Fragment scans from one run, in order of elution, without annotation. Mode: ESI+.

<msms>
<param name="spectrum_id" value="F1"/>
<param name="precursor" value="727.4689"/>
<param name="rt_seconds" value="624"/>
<mz>727.4605 725.3859 226.9549 524.8094 252.8686 320.8583 200.1223 685.4323 475.1167 185.1269</mz>
<rel_int>100 20 19 15 13 12 12 11 11 11</rel_int>
</msms>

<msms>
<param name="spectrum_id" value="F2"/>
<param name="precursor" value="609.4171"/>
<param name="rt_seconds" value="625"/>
<mz>609.4108 375.2507 376.2525 607.4663 249.1097 377.2534 607.4083 283.2676 226.9537 606.4252</mz>
<rel_int>100 58 17 7 4 4 4 3 3 3</rel_int>
</msms>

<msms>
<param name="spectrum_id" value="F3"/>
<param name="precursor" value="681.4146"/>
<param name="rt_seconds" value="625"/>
<mz>681.4083 403.1076 385.0928 557.2837 415.2522 502.8728 678.4713 380.9000 679.4400 161.1277</mz>
<rel_int>100 43 32 28 23 23 22 21 20 20</rel_int>
</msms>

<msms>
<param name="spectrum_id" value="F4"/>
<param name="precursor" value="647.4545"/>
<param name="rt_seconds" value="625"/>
<mz>647.4455 335.1857 391.2044 645.4849 313.2809 645.3777 415.3089 362.9198 366.9261 579.3038</mz>
<rel_int>100 45 35 23 17 14 13 13 11 11</rel_int>
</msms>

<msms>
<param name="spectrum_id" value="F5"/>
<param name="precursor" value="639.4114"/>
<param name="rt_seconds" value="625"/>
<mz>639.4056 637.5002 226.9471 359.2238 280.8915 637.4335 121.1075 363.1207 442.3692 400.8950</mz>
<rel_int>100 16 16 14 12 12 11 11 11 11</rel_int>
</msms>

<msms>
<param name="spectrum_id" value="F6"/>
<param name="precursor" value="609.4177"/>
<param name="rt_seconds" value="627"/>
<mz>609.4135 375.2488 376.2519 607.4132 607.4544 472.9005 252.8744 589.4674 336.9274 219.1751</mz>
<rel_int>100 71 19 5 4 4 4 3 3 2</rel_int>
</msms>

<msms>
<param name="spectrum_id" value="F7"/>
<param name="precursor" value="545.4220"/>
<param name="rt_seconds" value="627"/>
<mz>545.4160 543.3992 419.2731 420.2773 503.2477 293.1354 481.2610 157.0844 142.0612 321.1856</mz>
<rel_int>100 11 7 4 3 3 3 2 2 2</rel_int>
</msms>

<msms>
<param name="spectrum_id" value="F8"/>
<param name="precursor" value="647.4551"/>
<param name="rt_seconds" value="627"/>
<mz>647.4467 645.4867 226.9530 644.4325 391.2050 335.1811 336.1886 217.0550 443.3501 383.9389</mz>
<rel_int>100 32 20 20 13 13 12 11 11 10</rel_int>
</msms>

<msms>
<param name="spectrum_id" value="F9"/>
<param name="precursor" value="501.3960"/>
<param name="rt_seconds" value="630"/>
<mz>501.3893 226.9485 423.3626 269.2230 362.9228 249.1103 405.3505 424.3683 483.3798 441.3736</mz>
<rel_int>100 45 27 18 18 17 16 14 14 13</rel_int>
</msms>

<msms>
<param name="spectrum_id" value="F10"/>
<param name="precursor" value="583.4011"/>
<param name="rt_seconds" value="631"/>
<mz>583.3943 581.3730 379.9203 580.6401 226.9515 350.1691 232.1285 301.2160 290.2970 541.2432</mz>
<rel_int>100 13 7 6 5 5 4 4 4 4</rel_int>
</msms>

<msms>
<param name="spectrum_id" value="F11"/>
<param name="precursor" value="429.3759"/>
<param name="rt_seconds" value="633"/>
<mz>429.3745 226.9512 159.1202 427.2818 166.0857 211.1496 135.1148 173.1340 201.1257 109.1016</mz>
<rel_int>100 31 14 12 9 9 8 7 7 6</rel_int>
</msms>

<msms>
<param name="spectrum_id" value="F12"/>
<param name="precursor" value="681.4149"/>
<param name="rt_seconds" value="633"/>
<mz>681.4090 385.0991 405.1260 247.2035 406.1396 226.9501 404.1156 678.4958 309.1763 481.5837</mz>
<rel_int>100 42 37 30 29 20 18 17 17 17</rel_int>
</msms>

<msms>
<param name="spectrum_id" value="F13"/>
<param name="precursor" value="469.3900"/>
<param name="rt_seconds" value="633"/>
<mz>469.3857 466.5335 427.2795 467.5376 467.3329 265.9622 449.4712 463.3373 200.9480 129.9865</mz>
<rel_int>100 28 20 18 16 13 9 8 8 8</rel_int>
</msms>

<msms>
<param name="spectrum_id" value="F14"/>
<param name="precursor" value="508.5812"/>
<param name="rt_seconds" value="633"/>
<mz>508.5800 256.2605 505.4191 284.2940 201.1116 231.0839 373.9390 325.0707 263.2276 378.1990</mz>
<rel_int>100 12 12 10 9 9 9 8 8 8</rel_int>
</msms>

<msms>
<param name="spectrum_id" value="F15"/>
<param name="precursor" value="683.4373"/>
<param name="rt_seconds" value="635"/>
<mz>683.4335 681.4091 681.4459 575.2980 405.1256 226.9493 613.3425 613.4222 611.3857 680.4713</mz>
<rel_int>100 22 18 14 12 11 11 10 9 9</rel_int>
</msms>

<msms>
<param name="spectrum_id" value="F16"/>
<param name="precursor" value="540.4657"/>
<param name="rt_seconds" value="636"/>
<mz>397.2924 523.4363 398.2967 540.4609 271.1528 537.3467 303.1950 163.1113 226.9477 525.4528</mz>
<rel_int>100 26 23 20 16 16 16 13 13 11</rel_int>
</msms>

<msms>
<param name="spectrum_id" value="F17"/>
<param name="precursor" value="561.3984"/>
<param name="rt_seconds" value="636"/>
<mz>561.3911 282.0908 559.3908 417.0743 235.1675 559.4238 559.3323 412.6810 515.3270 265.0959</mz>
<rel_int>100 15 14 11 11 11 10 10 9 9</rel_int>
</msms>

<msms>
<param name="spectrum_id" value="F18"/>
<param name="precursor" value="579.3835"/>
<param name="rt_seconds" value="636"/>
<mz>579.3770 576.3671 577.3944 230.0407 226.9524 242.9371 516.4017 136.1137 576.8669 199.0997</mz>
<rel_int>100 27 25 23 17 15 13 11 11 11</rel_int>
</msms>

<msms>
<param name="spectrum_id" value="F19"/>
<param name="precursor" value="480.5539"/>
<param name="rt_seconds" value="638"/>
<mz>480.5488 441.2967 442.2962 477.3922 137.0603 291.2466 242.2896 437.3323 322.7816 190.9765</mz>
<rel_int>100 18 7 5 4 4 4 3 3 3</rel_int>
</msms>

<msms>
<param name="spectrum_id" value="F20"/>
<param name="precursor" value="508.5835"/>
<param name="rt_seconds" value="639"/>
<mz>508.5764 441.2916 256.2607 506.3771 471.4492 284.2897 485.5161 310.3137 489.2588 483.9303</mz>
<rel_int>100 13 10 9 8 8 8 7 7 7</rel_int>
</msms>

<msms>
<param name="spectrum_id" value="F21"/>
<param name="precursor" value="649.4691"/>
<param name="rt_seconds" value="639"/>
<mz>649.4642 647.4495 130.1603 647.5065 646.5583 295.1853 226.9486 216.1017 362.9258 374.8802</mz>
<rel_int>100 27 16 15 15 14 12 10 10 9</rel_int>
</msms>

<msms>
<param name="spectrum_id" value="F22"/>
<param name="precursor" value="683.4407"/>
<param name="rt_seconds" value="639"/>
<mz>681.3770 383.0700 158.9679 159.1160 217.1912 528.1936 277.2220 517.3840 181.0851 408.1264</mz>
<rel_int>100 85 84 78 78 78 75 74 72 72</rel_int>
</msms>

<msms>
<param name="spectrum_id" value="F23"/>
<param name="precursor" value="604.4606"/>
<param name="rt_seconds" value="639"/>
<mz>375.2487 335.2564 227.1267 601.4586 401.9380 247.2069 353.2738 601.3567 332.1613 569.4295</mz>
<rel_int>100 34 17 15 13 13 12 12 11 11</rel_int>
</msms>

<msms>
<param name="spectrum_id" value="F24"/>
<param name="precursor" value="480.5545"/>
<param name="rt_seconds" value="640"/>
<mz>480.5505 441.2990 446.2834 242.2857 165.0973 188.1031 149.0331 225.1035 158.9656 376.2122</mz>
<rel_int>100 38 5 5 5 4 3 3 3 3</rel_int>
</msms>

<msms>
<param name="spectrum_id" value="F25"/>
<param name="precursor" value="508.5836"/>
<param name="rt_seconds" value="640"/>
<mz>508.5770 441.3004 256.2590 226.9560 270.3140 505.4177 505.3377 421.2167 442.2962 308.8977</mz>
<rel_int>100 39 12 11 9 8 7 7 7 6</rel_int>
</msms>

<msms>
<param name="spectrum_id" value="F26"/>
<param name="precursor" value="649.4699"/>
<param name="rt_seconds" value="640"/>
<mz>649.4612 647.4483 158.9606 226.9501 646.4916 219.1724 131.0958 369.1482 447.9112 524.3370</mz>
<rel_int>100 32 16 14 9 8 7 7 7 7</rel_int>
</msms>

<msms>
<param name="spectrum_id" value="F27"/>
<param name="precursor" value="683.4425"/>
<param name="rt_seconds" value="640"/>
<mz>683.4351 681.4395 298.2773 614.4453 226.9481 650.4354 174.0933 357.2184 403.1096 203.0716</mz>
<rel_int>100 21 16 12 11 10 10 10 10 10</rel_int>
</msms>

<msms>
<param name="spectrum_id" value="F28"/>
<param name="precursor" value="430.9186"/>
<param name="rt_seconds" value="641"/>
<mz>226.9528 429.3179 415.2480 158.9632 428.3485 429.2822 429.2527 428.2807 227.9518 344.3439</mz>
<rel_int>100 31 15 11 10 10 10 9 8 7</rel_int>
</msms>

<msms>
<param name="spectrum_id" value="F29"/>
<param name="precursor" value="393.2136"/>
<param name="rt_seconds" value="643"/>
<mz>393.2094 391.2437 135.1246 163.1524 188.1687 107.0866 157.1022 327.2014 329.2382 329.3356</mz>
<rel_int>100 12 8 8 7 7 7 6 6 6</rel_int>
</msms>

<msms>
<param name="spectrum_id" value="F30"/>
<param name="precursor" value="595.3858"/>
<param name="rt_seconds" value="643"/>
<mz>595.3812 525.2890 456.8441 339.2319 184.8914 397.2965 271.1557 593.3800 158.9641 556.3550</mz>
<rel_int>100 20 16 14 13 13 12 10 9 9</rel_int>
</msms>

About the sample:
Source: Cyanobacteria
MS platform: maXis
Preparation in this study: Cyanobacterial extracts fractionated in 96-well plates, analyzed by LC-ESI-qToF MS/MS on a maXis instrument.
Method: LC-ESI-qToF MS/MS, maXis
Dataset: Cyanobacteria
